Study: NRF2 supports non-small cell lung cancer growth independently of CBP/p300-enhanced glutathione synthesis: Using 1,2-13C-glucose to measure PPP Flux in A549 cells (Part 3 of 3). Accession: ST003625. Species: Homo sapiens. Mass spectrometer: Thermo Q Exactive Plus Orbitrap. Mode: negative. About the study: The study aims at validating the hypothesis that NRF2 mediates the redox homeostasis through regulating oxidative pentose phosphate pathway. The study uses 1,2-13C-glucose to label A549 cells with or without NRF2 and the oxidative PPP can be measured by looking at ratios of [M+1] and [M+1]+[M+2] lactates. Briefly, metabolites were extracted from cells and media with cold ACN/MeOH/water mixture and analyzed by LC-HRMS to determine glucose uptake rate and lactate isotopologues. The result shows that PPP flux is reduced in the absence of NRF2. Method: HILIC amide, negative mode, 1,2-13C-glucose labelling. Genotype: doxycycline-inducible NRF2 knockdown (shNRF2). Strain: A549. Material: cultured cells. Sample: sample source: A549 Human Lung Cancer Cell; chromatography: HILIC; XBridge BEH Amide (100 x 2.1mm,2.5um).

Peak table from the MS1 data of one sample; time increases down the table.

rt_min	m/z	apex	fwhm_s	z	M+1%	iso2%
5.35	91.030	1.0e6	2	-	-	-
5.35	111.019	6.4e5	52	-	-	-
5.35	241.059	5.0e5	15	-	-	-
5.35	133.020	3.7e5	11	-	-	-
5.35	117.009	1.5e6	11	-	-	-
5.35	133.008	8.2e5	8	-	-	-
5.35	145.097	5.6e5	1	-	-	-
5.36	78.958	2.7e6	2	-	-	-
5.36	133.061	3.6e5	2	-	-	-
5.36	174.101	8.7e5	4	1	10	-
5.36	132.964	8.0e5	2	1	16	-
5.36	134.036	3.0e5	8	-	-	-
5.37	154.061	2.0e6	4	-	-	-
5.37	255.107	1.6e6	5	-	-	-
5.37	195.050	1.2e6	5	1	18	-
5.37	156.077	1.0e6	4	-	-	-
5.38	61.987	3.6e6	2	-	-	-
5.38	132.029	1.9e6	6	1	16	-
5.38	197.057	1.7e6	5	-	-	-
5.38	347.216	9.4e5	3	1	13	-
5.38	369.198	8.9e5	3	1	9	-
5.38	165.040	8.7e5	5	-	-	-
5.38	166.043	6.8e5	5	-	-	-
5.38	117.018	4.9e5	7	-	-	-
5.38	521.328	4.2e5	3	-	-	-
5.38	116.927	2.9e6	3	-	-	-
5.38	271.081	8.0e5	5	-	-	-
5.38	193.035	6.1e5	7	-	-	-
5.38	119.034	5.5e5	8	-	-	-
5.38	112.984	5.2e5	68	-	-	-
5.38	306.077	4.7e5	15	-	-	-
5.39	61.987	3.5e6	2	-	-	-
5.39	135.029	3.3e6	5	-	-	-
5.39	179.037	6.3e5	19	-	-	-
5.39	293.063	4.7e5	6	-	-	-
5.39	90.046	4.5e5	3	-	-	-
5.39	319.063	3.0e5	2	-	-	-
5.39	89.023	3.0e6	3	-	-	-
5.39	88.987	2.8e6	2	-	-	-
5.39	137.027	7.3e5	24	-	-	-
5.40	71.013	1.0e6	9	-	-	-
5.40	134.046	2.0e6	4	-	-	-
5.40	103.002	3.6e5	44	-	-	-
5.40	118.013	3.0e5	19	-	-	-
5.41	91.030	1.1e6	5	-	-	-
5.41	227.101	3.6e5	4	-	-	-
5.41	61.987	3.7e6	2	-	-	-
5.41	78.958	2.8e6	4	-	-	-
5.42	133.063	7.1e5	2	-	-	-
5.43	155.001	5.0e6	3	-	-	-
5.43	176.935	3.4e5	17	-	-	-
5.43	134.019	3.3e5	4	-	-	-
5.44	89.023	3.0e6	5	-	-	-
5.44	134.046	2.4e6	3	-	-	-
5.44	111.008	1.6e6	3	-	-	-
5.44	116.071	1.3e6	3	-	-	-
5.44	71.013	8.4e5	3	-	-	-
5.44	132.964	7.5e5	7	-	-	-
5.44	131.082	2.4e6	1	-	-	-
5.44	90.046	4.5e5	3	-	-	-
5.45	112.050	2.6e6	1	-	-	-
5.45	133.008	7.0e5	8	-	-	-
5.46	155.001	4.6e6	2	-	-	-
5.46	133.009	4.4e5	2	-	-	-
5.46	90.046	4.4e5	2	-	-	-
5.46	60.992	5.8e5	21	-	-	-
5.46	171.910	4.2e5	14	-	-	-
5.47	112.050	2.4e6	2	-	-	-
5.48	88.987	4.7e6	2	-	-	-
5.48	302.052	7.3e5	15	-	-	-
5.48	61.987	3.7e6	5	-	-	-
5.48	71.013	7.5e5	8	-	-	-
5.48	113.014	6.9e5	8	-	-	-
5.49	134.046	2.6e6	4	-	-	-
5.49	82.953	2.2e6	16	-	-	-
5.50	88.039	5.2e6	3	-	-	-
5.50	114.055	1.7e6	5	-	-	-
5.50	116.071	1.4e6	8	1	8	-
5.50	91.030	9.9e5	1	-	-	-
5.50	322.069	3.6e5	14	-	-	-
5.50	321.066	3.1e5	14	-	-	-
5.50	90.046	3.9e5	1	-	-	-
5.51	179.037	5.8e5	106	-	-	-
5.52	91.030	1.0e6	2	-	-	-
5.52	61.987	3.8e6	2	-	-	-
5.53	116.927	4.9e6	9	-	-	-
5.53	320.062	1.5e6	15	-	-	-
5.53	117.009	1.0e6	15	-	-	-
5.54	88.039	5.0e6	3	-	-	-
5.54	133.063	6.2e5	5	1	15	17
5.55	112.011	7.9e5	24	-	-	-
5.55	133.008	5.6e5	9	-	-	-
5.55	155.001	4.7e6	5	-	-	-
5.56	112.050	2.2e6	2	-	-	-
5.56	119.034	4.7e5	10	-	-	-
5.56	134.046	2.4e6	29	-	-	-
5.57	134.894	4.6e5	24	-	-	-
5.57	82.953	2.6e6	4	-	-	-
5.57	91.030	9.5e5	1	-	-	-
5.58	88.987	4.5e6	3	-	-	-
5.58	78.958	2.3e6	3	-	-	-
5.58	158.938	6.6e5	30	-	-	-
5.58	132.963	5.9e5	4	-	-	-
5.58	90.046	4.2e5	4	-	-	-
5.58	111.008	2.3e6	11	-	-	-
5.58	196.036	3.5e5	24	-	-	-
5.59	173.008	5.1e5	23	-	-	-
5.60	88.039	4.7e6	2	-	-	-
5.60	82.953	2.6e6	2	-	-	-
5.60	155.001	4.8e6	3	-	-	-
5.61	88.987	4.3e6	2	-	-	-
5.61	89.023	2.8e6	5	-	-	-
5.61	195.033	1.8e6	31	-	-	-
5.61	91.030	1.0e6	4	-	-	-
5.61	142.019	1.0e6	28	-	-	-
5.61	61.987	3.9e6	2	-	-	-
5.61	71.013	7.5e5	10	-	-	-
5.61	133.063	5.9e5	5	1	17	17
5.62	132.962	3.8e5	2	-	-	-
5.62	88.039	4.9e6	3	-	-	-
5.63	155.001	4.9e6	2	-	-	-
5.63	114.055	1.6e6	26	-	-	-
5.63	114.935	5.0e5	23	-	-	-
5.63	116.071	1.3e6	2	-	-	-
5.63	113.014	8.0e5	5	-	-	-
5.64	61.987	3.9e6	2	-	-	-
5.64	78.958	2.1e6	2	-	-	-
5.64	90.046	4.6e5	9	-	-	-
5.64	82.953	2.8e6	3	-	-	-
5.64	112.050	2.4e6	5	-	-	-
5.65	111.008	2.2e6	5	-	-	-
5.66	88.039	4.7e6	2	-	-	-
5.66	133.008	5.0e5	4	1	17	-
5.67	88.987	3.7e6	2	-	-	-
5.67	133.063	5.3e5	2	-	-	-
5.68	89.023	2.6e6	2	-	-	-
5.68	132.964	5.2e5	4	1	16	-
5.69	82.953	3.2e6	3	-	-	-
5.70	155.001	4.8e6	3	-	-	-
5.70	88.039	4.7e6	3	-	-	-
5.70	61.987	4.2e6	3	-	-	-
5.70	133.008	4.3e5	4	-	-	-
5.70	116.071	1.3e6	33	-	-	-
5.70	117.928	9.2e5	45	-	-	-
5.71	89.023	2.6e6	6	-	-	-
5.71	133.063	5.2e5	2	1	19	17
5.71	155.001	4.8e6	2	-	-	-
5.71	78.958	1.8e6	2	-	-	-
5.72	82.953	3.1e6	2	-	-	-
5.72	132.964	5.0e5	3	-	-	-
5.72	133.008	4.7e5	5	-	-	-
5.73	61.017	5.2e6	2	-	-	-
5.73	119.016	1.2e6	11	-	-	-
5.75	88.039	4.4e6	2	-	-	-
5.75	133.063	5.1e5	9	-	-	-
5.76	155.001	5.0e6	2	-	-	-
5.76	112.050	2.2e6	2	-	-	-
5.76	117.009	7.1e5	2	-	-	-
5.77	78.958	1.8e6	3	-	-	-
5.77	61.987	4.9e6	7	-	-	-
5.77	82.953	3.2e6	3	-	-	-
5.77	71.013	6.6e5	1	-	-	-
5.78	132.963	4.6e5	4	-	-	-
5.79	88.039	4.5e6	2	-	-	-
5.79	112.050	2.1e6	2	-	-	-
5.79	111.008	1.5e6	13	-	-	-
5.80	71.013	5.2e5	2	-	-	-
5.80	155.001	4.6e6	2	-	-	-
5.80	78.958	1.6e6	2	-	-	-
5.81	91.030	9.9e5	3	-	-	-
5.81	118.926	3.4e5	28	-	-	-
5.81	132.965	3.7e5	2	1	15	16
5.82	82.953	3.2e6	2	-	-	-
5.83	133.008	4.4e5	7	1	15	-
5.84	61.987	5.0e6	2	-	-	-
5.84	88.039	4.4e6	1	-	-	-
5.84	89.023	2.6e6	6	-	-	-
5.84	74.023	5.2e5	24	-	-	-
5.84	119.034	4.8e5	9	-	-	-
5.85	82.953	3.4e6	5	-	-	-
5.85	195.905	9.3e5	71	-	-	-
5.85	90.046	4.2e5	10	-	-	-
5.85	112.050	2.1e6	8	-	-	-
5.86	155.001	4.8e6	4	-	-	-
5.86	88.039	4.3e6	1	-	-	-
5.86	132.963	4.7e5	4	-	-	-
5.88	88.039	4.2e6	3	-	-	-
5.89	89.023	2.6e6	2	-	-	-
5.89	91.030	8.9e5	4	-	-	-
5.89	71.013	5.9e5	40	-	-	-
5.89	133.009	3.2e5	3	-	-	-
5.90	133.061	3.4e5	2	-	-	-
5.91	135.029	1.2e6	20	-	-	-
5.91	96.968	4.8e6	4	-	-	-
5.91	132.964	4.5e5	3	-	-	-
5.93	82.953	3.2e6	1	-	-	-
5.93	132.965	3.8e5	2	-	-	-
5.94	89.023	2.4e6	1	-	-	-
5.95	119.016	1.2e6	7	-	-	-
5.95	133.008	3.7e5	4	-	-	-
5.95	133.063	4.3e5	9	1	17	-
5.96	82.953	3.5e6	3	-	-	-
5.96	112.050	2.2e6	7	-	-	-
5.97	89.023	2.4e6	4	-	-	-
5.98	132.963	4.2e5	4	-	-	-
5.99	78.958	1.3e6	1	-	-	-
5.99	192.911	3.7e5	61	-	-	-
5.99	140.985	3.4e5	120	-	-	-
5.99	74.023	5.2e5	176	-	-	-
5.99	90.046	3.7e5	19	-	-	-
6.00	89.023	2.4e6	3	-	-	-
6.00	117.009	5.4e5	2	-	-	-
6.01	60.017	4.9e5	3	-	-	-
6.01	135.029	1.3e6	3	-	-	-
6.02	130.086	2.2e6	131	-	-	-
6.02	133.008	3.7e5	5	-	-	-
6.03	305.023	3.3e5	74	-	-	-
6.03	96.968	4.5e6	3	-	-	-
6.04	119.034	5.7e5	12	-	-	-
6.05	134.046	1.8e6	4	-	-	-
6.07	88.039	4.1e6	4	-	-	-
6.08	96.968	4.0e6	2	-	-	-
6.08	115.003	3.4e6	33	-	-	-
6.08	133.008	3.2e5	6	-	-	-
6.08	114.055	1.4e6	6	-	-	-
6.09	61.017	4.9e6	2	-	-	-
6.10	82.953	3.5e6	5	-	-	-
6.10	134.046	1.8e6	2	-	-	-
6.11	272.883	1.1e6	50	-	-	-
6.12	96.968	4.0e6	2	-	-	-
6.12	89.023	2.5e6	16	-	-	-
6.13	82.953	3.5e6	3	-	-	-
6.13	250.981	4.0e5	57	-	-	-
6.14	88.039	4.0e6	2	-	-	-
6.14	112.050	2.0e6	4	-	-	-
6.14	134.046	1.8e6	2	-	-	-
6.16	88.039	4.0e6	1	-	-	-
6.16	112.050	2.2e6	2	-	-	-
6.16	114.055	1.3e6	1	-	-	-
6.16	157.086	4.8e5	171	-	-	-
6.17	88.039	4.0e6	1	-	-	-
6.17	134.046	1.8e6	4	-	-	-
6.17	165.018	1.2e6	98	-	-	-
6.17	91.030	1.0e6	24	-	-	-
6.17	111.008	5.2e5	15	-	-	-
6.17	132.867	3.0e5	10	-	-	-
6.17	96.968	4.2e6	2	-	-	-
6.17	133.008	3.5e5	9	-	-	-
6.18	60.017	3.7e5	1	-	-	-
6.20	96.968	4.2e6	1	-	-	-
6.21	96.968	4.0e6	1	-	-	-
6.21	134.046	1.8e6	1	-	-	-
6.23	96.968	3.9e6	1	-	-	-
6.23	134.046	1.8e6	6	-	-	-
6.23	119.016	1.2e6	10	-	-	-
6.23	94.979	8.7e5	363	-	-	-
6.23	119.034	5.3e5	7	-	-	-
6.23	132.964	3.3e5	6	-	-	-
6.24	82.953	3.8e6	4	-	-	-
6.24	116.006	5.2e5	29	-	-	-
6.25	133.008	3.3e5	3	-	-	-
6.29	96.968	4.0e6	3	-	-	-
6.29	142.019	8.8e5	131	-	-	-
6.31	88.039	3.9e6	6	-	-	-
6.31	119.034	5.1e5	3	-	-	-
6.31	117.928	7.7e5	10	-	-	-
6.32	155.001	5.0e6	219	-	-	-
6.32	96.968	4.0e6	1	-	-	-
6.32	112.050	2.1e6	28	-	-	-
6.32	133.063	3.0e5	3	1	15	19
6.32	114.055	1.3e6	41	-	-	-
6.32	119.016	1.1e6	4	-	-	-
6.33	91.030	8.8e5	1	-	-	-
6.33	235.953	3.9e5	60	-	-	-
6.33	132.964	3.1e5	2	-	-	-
6.34	119.034	5.4e5	1	-	-	-
6.34	129.055	5.9e5	98	-	-	-
6.34	134.046	2.0e6	16	-	-	-
6.35	88.039	3.8e6	4	-	-	-
6.35	119.034	4.8e5	1	-	-	-
6.36	96.968	3.8e6	2	-	-	-
6.36	91.030	9.5e5	7	-	-	-
6.36	82.953	3.7e6	2	-	-	-
6.37	119.016	1.2e6	7	1	7	-
6.37	116.071	9.8e5	38	-	-	-
6.39	78.958	9.3e5	5	-	-	-
6.41	119.034	5.0e5	2	-	-	-
6.42	96.968	3.7e6	1	-	-	-
6.43	136.023	1.1e6	4	-	-	-
6.43	96.968	3.5e6	4	-	-	-
6.44	119.034	5.0e5	2	-	-	-
6.44	117.928	8.4e5	9	-	-	-
6.45	82.953	3.9e6	18	-	-	-
6.45	89.023	2.2e6	3	-	-	-
6.45	135.029	1.0e6	25	-	-	-
6.48	88.039	3.7e6	6	-	-	-
6.48	78.958	8.9e5	27	-	-	-
6.48	90.046	3.5e5	52	-	-	-
6.49	117.009	3.4e5	1	-	-	-
6.50	136.023	9.6e5	4	-	-	-
6.51	121.028	6.6e5	100	-	-	-
6.51	88.039	3.4e6	1	-	-	-
6.51	96.968	3.2e6	4	-	-	-
6.52	88.039	3.6e6	5	-	-	-
6.52	119.016	1.2e6	9	-	-	-
6.52	115.039	6.3e5	219	1	7	-
6.52	119.034	5.2e5	5	-	-	-
6.52	117.009	3.6e5	4	-	-	-
6.52	292.946	3.3e5	38	-	-	-
6.56	119.034	5.4e5	2	-	-	-
6.58	136.023	8.4e5	3	-	-	-
6.59	119.034	5.7e5	2	-	-	-
6.62	119.034	4.9e5	2	-	-	-
6.63	88.039	3.3e6	3	-	-	-
6.63	227.005	3.5e5	48	-	-	-
6.64	119.034	5.7e5	11	-	-	-
6.64	136.023	7.2e5	3	-	-	-
6.65	91.030	9.8e5	30	-	-	-
6.66	61.017	5.0e6	1	-	-	-
6.66	88.039	3.2e6	2	-	-	-
6.68	119.016	1.2e6	6	-	-	-
6.70	136.023	6.7e5	2	-	-	-
6.74	134.046	1.7e6	19	-	-	-
6.74	117.928	8.3e5	13	-	-	-
6.75	88.039	3.2e6	5	-	-	-
6.75	82.953	4.1e6	12	-	-	-
6.75	232.924	1.2e6	58	-	-	-
6.77	61.017	5.1e6	1	-	-	-
6.77	88.039	3.1e6	2	-	-	-
6.78	136.023	5.6e5	3	-	-	-
6.80	154.946	1.9e6	59	-	-	-
6.80	88.039	3.3e6	1	-	-	-
6.80	112.050	1.8e6	9	-	-	-
6.80	166.983	6.0e5	58	-	-	-
6.81	171.065	3.1e5	78	-	-	-
6.81	119.016	1.2e6	7	-	-	-
6.82	136.023	4.7e5	3	-	-	-
6.82	168.989	3.0e6	36	-	-	-
6.82	119.034	4.9e5	1	-	-	-
6.83	88.039	3.2e6	2	-	-	-
6.83	89.023	2.0e6	2	-	-	-
6.83	134.017	1.8e6	2	-	-	-
6.84	84.950	1.5e6	93	-	-	-
6.85	88.039	3.3e6	2	-	-	-
6.85	286.912	5.6e5	63	-	-	-
6.85	119.034	4.8e5	3	-	-	-
6.85	89.023	1.9e6	2	-	-	-
6.86	119.016	1.0e6	1	-	-	-
6.88	117.928	9.4e5	12	-	-	-
6.89	88.039	3.2e6	2	-	-	-
6.91	82.953	3.4e6	1	-	-	-
6.91	114.933	4.4e5	133	-	-	-
6.93	184.010	1.1e6	17	-	-	-
6.93	379.004	5.9e5	18	1	37	-
6.93	345.034	3.6e5	15	-	-	-
6.93	159.014	3.6e5	20	1	15	-
6.93	201.015	3.1e5	6	-	-	-
6.94	61.017	5.1e6	2	-	-	-
6.94	119.016	9.9e5	3	-	-	-
6.94	88.039	3.3e6	2	-	-	-
6.94	301.027	3.0e5	12	-	-	-
6.95	89.023	1.9e6	2	-	-	-
6.95	202.026	4.6e6	23	1	19	-
6.95	187.009	4.4e6	23	1	1	-
6.96	283.029	1.4e6	37	-	-	-
6.97	88.039	3.2e6	6	-	-	-
6.97	188.009	5.1e5	20	-	-	-
6.97	189.007	6.5e5	23	1	9	-
6.97	236.992	4.9e5	24	-	-	-
6.98	343.037	1.3e6	14	1	38	-
6.98	116.071	8.1e5	9	-	-	-
6.98	89.023	1.9e6	3	-	-	-
6.98	119.016	1.1e6	3	-	-	-
6.99	61.017	5.0e6	1	-	-	-
6.99	112.050	1.8e6	1	-	-	-
6.99	204.026	4.3e5	20	-	-	-
7.02	119.016	1.0e6	7	-	-	-
7.02	119.034	4.3e5	3	-	-	-
7.03	89.023	1.8e6	1	-	-	-
7.03	117.928	8.4e5	2	-	-	-
7.03	91.030	8.6e5	14	-	-	-
7.04	119.034	4.1e5	2	-	-	-
7.06	117.928	9.1e5	2	-	-	-
7.07	89.023	1.9e6	3	-	-	-
7.07	117.928	8.5e5	1	-	-	-
7.08	61.017	5.1e6	1	-	-	-
7.08	96.968	2.0e6	25	-	-	-
7.09	89.023	1.9e6	2	-	-	-
7.09	112.050	1.8e6	37	-	-	-
7.09	119.034	4.3e5	2	-	-	-
7.12	89.023	1.9e6	2	-	-	-
7.12	88.039	3.2e6	5	-	-	-
7.13	134.046	1.5e6	2	-	-	-
7.15	89.023	1.8e6	2	-	-	-
7.15	119.034	4.6e5	4	-	-	-
7.16	82.953	3.8e6	17	-	-	-
7.16	119.016	9.8e5	6	-	-	-
7.16	133.013	2.3e6	2	-	-	-
7.16	134.046	1.7e6	19	-	-	-
7.17	135.020	4.1e5	7	-	-	-
